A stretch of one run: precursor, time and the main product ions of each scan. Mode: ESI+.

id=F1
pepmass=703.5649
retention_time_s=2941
- 685.682 -> 15
- 684.680 -> 7
- 186.096 -> 9
- 185.027 -> 27
- 184.032 -> 100
$$$$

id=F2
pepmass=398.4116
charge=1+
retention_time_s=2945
- 381.467 -> 16
- 380.460 -> 100
- 370.400 -> 13
- 363.411 -> 4
- 342.393 -> 3
- 299.291 -> 12
$$$$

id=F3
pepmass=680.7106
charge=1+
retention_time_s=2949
- 340.357 -> 3
- 186.077 -> 14
- 185.077 -> 27
- 184.073 -> 100
$$$$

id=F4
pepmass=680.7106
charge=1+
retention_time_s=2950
- 663.674 -> 9
- 662.555 -> 10
- 624.546 -> 4
- 622.653 -> 3
- 556.640 -> 7
- 186.120 -> 14
- 185.072 -> 29
- 184.089 -> 100
$$$$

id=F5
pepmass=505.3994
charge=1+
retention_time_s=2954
- 497.154 -> 11
- 488.566 -> 18
- 487.513 -> 100
- 463.356 -> 4
- 461.469 -> 7
- 459.492 -> 11
- 449.424 -> 10
- 447.407 -> 12
- 445.464 -> 9
- 429.407 -> 5
- 417.427 -> 6
- 415.435 -> 6
- 393.381 -> 3
- 377.359 -> 5
- 375.360 -> 4
- 365.387 -> 6
- 361.428 -> 4
- 359.439 -> 7
- 305.360 -> 4
- 293.212 -> 3
- 283.105 -> 5
- 277.331 -> 11
- 265.167 -> 4
- 221.216 -> 3
- 123.133 -> 4
$$$$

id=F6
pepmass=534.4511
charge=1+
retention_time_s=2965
- 517.465 -> 27
- 516.540 -> 100
- 515.793 -> 11
- 504.517 -> 7
- 502.555 -> 6
- 499.538 -> 4
- 498.523 -> 6
- 492.579 -> 3
- 487.583 -> 3
- 479.347 -> 12
- 478.513 -> 6
- 477.873 -> 3
- 476.534 -> 14
- 475.472 -> 6
- 458.432 -> 4
- 447.547 -> 5
- 432.436 -> 4
- 423.254 -> 6
- 407.400 -> 3
- 380.217 -> 3
- 350.411 -> 4
- 328.373 -> 3
- 324.333 -> 3
- 308.323 -> 4
- 272.313 -> 3
$$$$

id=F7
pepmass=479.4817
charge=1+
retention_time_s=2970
- 462.546 -> 19
- 460.562 -> 17
- 450.531 -> 12
- 449.531 -> 21
- 443.544 -> 100
- 435.527 -> 28
- 423.312 -> 14
- 401.405 -> 12
- 351.431 -> 9
- 335.389 -> 9
- 333.403 -> 9
- 319.357 -> 23
- 317.314 -> 13
- 309.369 -> 12
- 291.350 -> 10
- 277.305 -> 14
- 275.319 -> 16
- 263.321 -> 10
- 235.256 -> 15
- 221.242 -> 17
- 193.178 -> 78
- 191.222 -> 30
- 179.171 -> 39
- 177.150 -> 9
- 165.183 -> 46
- 153.146 -> 25
- 151.107 -> 94
- 149.106 -> 12
- 140.125 -> 9
- 139.064 -> 34
- 137.110 -> 47
- 127.100 -> 9
- 125.102 -> 51
- 123.108 -> 62
- 111.104 -> 39
- 109.081 -> 59
$$$$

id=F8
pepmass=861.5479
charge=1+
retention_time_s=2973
- 844.828 -> 52
- 843.735 -> 82
- 829.754 -> 9
- 826.873 -> 7
- 817.853 -> 10
- 803.706 -> 8
- 802.578 -> 31
- 801.741 -> 19
- 799.715 -> 6
- 787.777 -> 7
- 776.679 -> 50
- 772.737 -> 8
- 761.682 -> 14
- 759.324 -> 7
- 749.860 -> 7
- 744.719 -> 6
- 727.875 -> 6
- 717.777 -> 6
- 677.731 -> 9
- 676.623 -> 74
- 675.659 -> 9
- 674.979 -> 11
- 673.588 -> 7
- 657.728 -> 6
- 652.673 -> 8
- 628.618 -> 9
- 606.572 -> 6
- 605.431 -> 11
- 601.607 -> 100
- 550.759 -> 7
- 539.487 -> 6
- 523.362 -> 26
- 505.079 -> 8
- 475.290 -> 8
- 345.400 -> 12
- 298.981 -> 9
$$$$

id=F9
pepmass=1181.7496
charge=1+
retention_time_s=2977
- 1181.754 -> 100
- 1163.948 -> 43
- 1149.796 -> 7
- 1145.847 -> 15
- 1144.027 -> 10
- 1138.429 -> 13
- 1128.825 -> 25
- 1106.813 -> 8
- 1096.975 -> 12
- 1086.204 -> 12
- 1077.467 -> 8
- 958.180 -> 12
- 925.858 -> 16
- 891.240 -> 14
- 889.530 -> 17
- 874.902 -> 14
- 863.354 -> 19
- 851.430 -> 10
- 848.298 -> 20
- 812.638 -> 14
- 805.617 -> 13
- 803.798 -> 9
- 793.744 -> 30
- 778.792 -> 11
- 727.537 -> 20
- 723.749 -> 6
- 710.946 -> 6
- 606.488 -> 7
- 587.305 -> 7
- 585.141 -> 6
- 559.399 -> 8
- 550.784 -> 9
- 548.560 -> 15
- 516.229 -> 6
- 433.349 -> 9
- 420.400 -> 19
$$$$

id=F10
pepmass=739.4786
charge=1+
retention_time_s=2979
- 722.688 -> 3
- 721.649 -> 12
- 681.684 -> 3
- 680.640 -> 74
- 679.656 -> 11
- 598.669 -> 8
- 556.662 -> 8
- 257.189 -> 7
- 256.242 -> 12
- 255.240 -> 15
- 229.172 -> 3
- 228.148 -> 8
- 227.158 -> 12
- 184.940 -> 14
- 184.024 -> 100
$$$$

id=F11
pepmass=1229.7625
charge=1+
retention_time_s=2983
- 1223.673 -> 11
- 1213.170 -> 18
- 1212.063 -> 84
- 1193.791 -> 30
- 1191.757 -> 14
- 1186.918 -> 29
- 1183.328 -> 11
- 1171.994 -> 12
- 1142.082 -> 11
- 1138.263 -> 21
- 1128.324 -> 17
- 1069.998 -> 17
- 1068.008 -> 33
- 997.914 -> 25
- 985.914 -> 18
- 973.622 -> 14
- 971.993 -> 10
- 949.130 -> 21
- 939.145 -> 100
- 916.948 -> 18
- 896.980 -> 14
- 834.865 -> 31
- 826.827 -> 12
- 811.816 -> 18
- 770.890 -> 14
- 711.738 -> 16
- 709.336 -> 11
- 657.564 -> 26
- 642.128 -> 21
- 590.742 -> 19
- 569.359 -> 15
- 512.438 -> 13
- 310.341 -> 19
- 309.360 -> 24
- 306.298 -> 11
- 285.191 -> 13
$$$$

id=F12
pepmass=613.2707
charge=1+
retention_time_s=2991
- 596.194 -> 100
- 358.098 -> 4
- 357.072 -> 3
- 339.976 -> 21
- 327.297 -> 12
- 239.167 -> 34
$$$$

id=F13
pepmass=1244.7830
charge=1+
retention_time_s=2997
- 1228.765 -> 38
- 1227.051 -> 100
- 1222.417 -> 45
- 1197.281 -> 41
- 1153.917 -> 39
- 1139.316 -> 16
- 1125.979 -> 18
- 1121.154 -> 20
- 1115.925 -> 52
- 1106.368 -> 19
- 1101.926 -> 13
- 1087.181 -> 24
- 1083.458 -> 13
- 1039.917 -> 57
- 1004.787 -> 45
- 995.677 -> 41
- 981.794 -> 14
- 964.969 -> 24
- 944.788 -> 13
- 920.022 -> 32
- 893.079 -> 18
- 857.823 -> 55
- 855.872 -> 15
- 809.214 -> 16
- 776.831 -> 17
- 765.579 -> 13
- 756.534 -> 15
- 730.885 -> 13
- 705.637 -> 45
- 702.211 -> 19
- 589.773 -> 16
- 544.683 -> 28
- 509.756 -> 14
- 481.092 -> 13
- 357.696 -> 13
- 315.932 -> 15
$$$$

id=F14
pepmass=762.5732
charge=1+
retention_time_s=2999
- 745.755 -> 4
- 744.884 -> 10
- 704.721 -> 14
- 703.581 -> 6
- 621.738 -> 21
- 577.646 -> 100
- 576.700 -> 10
- 575.811 -> 6
- 283.148 -> 3
- 185.115 -> 6
- 184.070 -> 29
$$$$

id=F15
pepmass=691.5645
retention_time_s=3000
- 186.077 -> 11
- 185.076 -> 28
- 184.073 -> 100
$$$$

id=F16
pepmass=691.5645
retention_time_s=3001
- 673.672 -> 19
- 672.741 -> 5
- 186.034 -> 14
- 185.035 -> 35
- 184.036 -> 100
$$$$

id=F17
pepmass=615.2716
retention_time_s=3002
- 598.235 -> 100
- 596.991 -> 11
- 342.067 -> 10
- 327.348 -> 19
- 241.261 -> 8
- 240.237 -> 5
- 239.273 -> 19
$$$$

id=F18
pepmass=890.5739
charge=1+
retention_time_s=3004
- 881.775 -> 5
- 873.724 -> 32
- 872.701 -> 76
- 868.570 -> 7
- 859.610 -> 10
- 858.574 -> 82
- 855.788 -> 9
- 854.764 -> 5
- 846.789 -> 6
- 832.720 -> 25
- 831.581 -> 11
- 830.697 -> 10
- 827.340 -> 9
- 814.852 -> 14
- 813.704 -> 5
- 809.010 -> 6
- 805.680 -> 10
- 803.688 -> 6
- 747.097 -> 6
- 720.785 -> 6
- 705.405 -> 24
- 651.552 -> 7
- 650.494 -> 7
- 630.608 -> 15
- 629.740 -> 15
- 628.471 -> 19
- 625.591 -> 8
- 624.603 -> 100
- 623.676 -> 32
- 608.578 -> 5
- 588.601 -> 5
- 568.192 -> 7
- 548.787 -> 7
- 336.367 -> 4
- 313.224 -> 5
- 290.089 -> 6
$$$$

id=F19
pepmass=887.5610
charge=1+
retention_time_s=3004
- 627.532 -> 100
- 613.821 -> 5
- 602.877 -> 4
- 571.504 -> 14
- 553.494 -> 7
- 495.846 -> 4
- 478.348 -> 4
- 464.418 -> 4
- 345.278 -> 18
- 342.254 -> 7
- 341.304 -> 5
- 339.297 -> 4
- 309.281 -> 8
- 307.259 -> 5
- 298.993 -> 14
- 289.252 -> 9
- 287.916 -> 4
- 235.825 -> 4
- 233.066 -> 5
- 227.200 -> 34
- 185.140 -> 4
- 184.073 -> 37
- 172.902 -> 4
- 136.121 -> 4
- 109.101 -> 5
- 95.086 -> 6
$$$$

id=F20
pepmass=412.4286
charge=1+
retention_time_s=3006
- 395.427 -> 46
- 394.439 -> 100
- 377.430 -> 42
- 366.449 -> 25
- 356.432 -> 4
- 352.367 -> 6
- 342.417 -> 7
- 301.166 -> 15
- 167.099 -> 5
$$$$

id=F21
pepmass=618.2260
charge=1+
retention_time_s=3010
- 618.226 -> 100
- 520.580 -> 3
- 397.860 -> 2
- 309.278 -> 8
- 196.990 -> 2
- 184.073 -> 3
- 143.997 -> 2
- 139.110 -> 2
- 104.109 -> 2
- 100.976 -> 2
- 96.060 -> 2
$$$$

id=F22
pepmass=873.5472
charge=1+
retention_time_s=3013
- 701.960 -> 4
- 613.518 -> 14
- 591.519 -> 7
- 548.720 -> 4
- 431.689 -> 4
- 386.039 -> 4
- 369.935 -> 4
- 361.273 -> 5
- 343.263 -> 9
- 327.288 -> 28
- 287.235 -> 10
- 284.022 -> 15
- 283.018 -> 26
- 272.904 -> 4
- 269.225 -> 15
- 264.267 -> 6
- 227.200 -> 13
- 209.204 -> 4
- 185.076 -> 9
- 184.073 -> 100
- 101.915 -> 3
- 95.086 -> 5
$$$$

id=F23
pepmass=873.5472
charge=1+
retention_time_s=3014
- 855.801 -> 8
- 688.782 -> 11
- 613.661 -> 100
- 613.011 -> 7
- 569.481 -> 3
- 343.367 -> 6
- 327.370 -> 8
- 269.206 -> 4
$$$$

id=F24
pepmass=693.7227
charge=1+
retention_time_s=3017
- 354.372 -> 13
- 186.077 -> 5
- 185.076 -> 18
- 184.073 -> 100
$$$$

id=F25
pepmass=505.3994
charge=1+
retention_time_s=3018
- 496.970 -> 9
- 488.481 -> 10
- 487.484 -> 100
- 475.522 -> 4
- 463.382 -> 5
- 459.444 -> 10
- 449.376 -> 17
- 448.437 -> 4
- 447.478 -> 16
- 429.420 -> 4
- 417.158 -> 8
- 407.411 -> 4
- 349.426 -> 3
- 347.363 -> 4
- 281.223 -> 3
$$$$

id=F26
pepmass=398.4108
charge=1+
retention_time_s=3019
- 380.388 -> 56
- 370.404 -> 100
- 368.386 -> 12
- 354.373 -> 5
- 352.392 -> 11
- 350.377 -> 6
- 324.362 -> 11
- 323.197 -> 3
- 322.348 -> 4
- 301.246 -> 4
- 300.327 -> 6
- 296.023 -> 3
- 250.775 -> 3
- 224.049 -> 4
- 213.052 -> 4
- 212.236 -> 3
- 127.074 -> 5
- 122.968 -> 3
- 111.117 -> 5
- 109.101 -> 4
- 109.065 -> 7
- 99.080 -> 7
- 97.101 -> 12
$$$$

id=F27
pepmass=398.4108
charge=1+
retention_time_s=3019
- 381.432 -> 20
- 380.454 -> 100
- 371.459 -> 9
- 368.387 -> 9
- 366.404 -> 4
- 342.418 -> 4
- 338.409 -> 4
- 328.407 -> 8
- 299.222 -> 18
- 128.095 -> 3
- 127.109 -> 5
- 109.136 -> 4
$$$$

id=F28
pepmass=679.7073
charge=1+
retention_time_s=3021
- 340.357 -> 40
- 185.077 -> 17
- 184.073 -> 100
$$$$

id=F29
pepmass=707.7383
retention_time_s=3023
- 651.414 -> 3
- 187.081 -> 4
- 186.077 -> 27
- 185.076 -> 35
- 184.073 -> 100
$$$$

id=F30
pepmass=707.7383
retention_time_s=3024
- 689.645 -> 10
- 652.588 -> 4
- 651.552 -> 18
- 354.430 -> 100
- 186.041 -> 11
- 185.027 -> 17
- 184.045 -> 35
$$$$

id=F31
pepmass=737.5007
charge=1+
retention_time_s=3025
- 720.513 -> 6
- 719.555 -> 17
- 679.652 -> 5
- 678.658 -> 4
- 661.521 -> 19
- 639.571 -> 3
- 596.616 -> 100
- 595.529 -> 6
- 552.654 -> 14
- 311.378 -> 5
- 256.255 -> 4
- 255.276 -> 7
- 185.128 -> 5
- 184.057 -> 48
$$$$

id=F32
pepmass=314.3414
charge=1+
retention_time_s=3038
- 296.329 -> 100
$$$$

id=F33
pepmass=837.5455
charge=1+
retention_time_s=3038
- 654.613 -> 7
- 569.452 -> 14
- 547.469 -> 13
- 228.203 -> 12
- 227.199 -> 22
- 207.997 -> 4
- 185.077 -> 12
- 184.073 -> 100
- 146.981 -> 29
- 124.998 -> 6
- 121.102 -> 4
- 97.101 -> 3
- 95.086 -> 6
$$$$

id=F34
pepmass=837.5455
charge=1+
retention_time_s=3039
- 819.812 -> 4
- 778.717 -> 16
- 752.612 -> 32
- 652.653 -> 100
- 651.668 -> 8
$$$$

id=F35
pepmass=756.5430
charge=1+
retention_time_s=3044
- 698.641 -> 3
- 697.548 -> 10
- 696.596 -> 4
- 186.021 -> 10
- 185.014 -> 24
- 184.007 -> 100
$$$$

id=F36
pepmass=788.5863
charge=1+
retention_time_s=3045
- 771.742 -> 5
- 770.629 -> 14
- 732.544 -> 6
- 730.638 -> 28
- 729.573 -> 27
- 728.883 -> 4
- 647.588 -> 18
- 605.618 -> 4
- 604.520 -> 4
- 603.635 -> 100
- 602.659 -> 10
- 601.569 -> 7
- 184.978 -> 4
- 184.007 -> 58
$$$$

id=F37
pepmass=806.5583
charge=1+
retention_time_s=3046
- 788.695 -> 8
- 747.644 -> 6
- 719.599 -> 6
- 665.721 -> 12
- 621.594 -> 7
- 186.014 -> 7
- 185.040 -> 25
- 184.050 -> 100
$$$$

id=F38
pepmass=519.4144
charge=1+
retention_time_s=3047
- 503.318 -> 5
- 502.468 -> 11
- 501.535 -> 100
- 500.699 -> 9
- 487.541 -> 5
- 483.587 -> 6
- 463.370 -> 8
- 461.416 -> 11
- 459.489 -> 5
- 431.463 -> 4
- 377.363 -> 4
- 309.328 -> 3
- 281.011 -> 5
- 263.315 -> 12
- 262.325 -> 13
$$$$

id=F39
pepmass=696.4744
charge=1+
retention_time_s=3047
- 660.631 -> 16
- 648.418 -> 10
- 640.381 -> 30
- 592.365 -> 16
- 584.319 -> 64
- 583.317 -> 14
- 537.311 -> 8
- 536.300 -> 17
- 528.256 -> 67
- 527.254 -> 22
- 510.245 -> 7
- 480.243 -> 8
- 472.197 -> 7
- 420.234 -> 7
- 419.227 -> 9
- 364.174 -> 17
- 363.172 -> 17
- 311.293 -> 39
- 310.281 -> 9
- 309.278 -> 50
- 282.249 -> 18
- 281.246 -> 37
- 262.253 -> 17
- 257.238 -> 8
- 256.234 -> 14
- 255.229 -> 12
- 229.206 -> 8
- 228.205 -> 9
- 227.199 -> 18
- 221.153 -> 10
- 187.082 -> 7
- 186.077 -> 42
- 185.076 -> 37
- 184.073 -> 100
- 146.982 -> 10
- 133.086 -> 12
$$$$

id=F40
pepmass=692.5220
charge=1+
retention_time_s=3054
- 255.199 -> 17
- 227.171 -> 14
- 184.835 -> 3
- 184.035 -> 100
$$$$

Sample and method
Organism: Homo sapiens
MS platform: LTQ Orbitrap Velos
Run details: time: 24 h; method: lipidomics LC-MS/MS, HSST3 column, positive mode; treatment: mock infection (control); material: primary lung fibroblasts
Dataset: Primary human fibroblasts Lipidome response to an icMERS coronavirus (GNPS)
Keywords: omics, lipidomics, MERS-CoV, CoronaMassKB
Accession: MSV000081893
